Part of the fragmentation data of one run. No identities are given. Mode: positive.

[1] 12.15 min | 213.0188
91.054 2
111.038 3
129.047 3
130.965 3
144.981 7
146.979 3
148.976 34
150.974 12
158.972 15
160.970 5
162.992 100
163.996 3
164.990 35
172.988 49
173.988 2
174.986 15
213.019 2

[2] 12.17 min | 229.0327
90.976 2
144.981 6
146.979 5
162.992 100
163.994 7
164.990 56
165.993 3
172.987 49
173.988 3
174.986 29

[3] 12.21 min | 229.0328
84.959 15
90.978 4
116.950 10
116.970 6
117.956 4
117.974 5
118.966 12
119.973 5
120.965 4
121.967 4
128.962 11
132.945 5
141.981 5
144.980 5
145.954 5
146.904 6
150.957 5
156.888 6
162.993 100
163.995 5
164.916 4
164.990 86
172.085 3
172.987 74
173.990 5
174.901 9
174.985 43
175.990 5

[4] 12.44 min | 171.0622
78.997 10
88.908 13
88.994 6
89.941 8
90.902 100
90.947 6
90.978 17
97.936 6
97.969 6
99.002 9
104.009 8
107.945 7
108.912 13
112.955 7
118.982 9
122.017 8
128.950 25
131.928 24
132.000 9
149.941 12

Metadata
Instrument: maXis
Sample: run type: blank; method: C18 reverse phase, ESI positive, maXis II
Study: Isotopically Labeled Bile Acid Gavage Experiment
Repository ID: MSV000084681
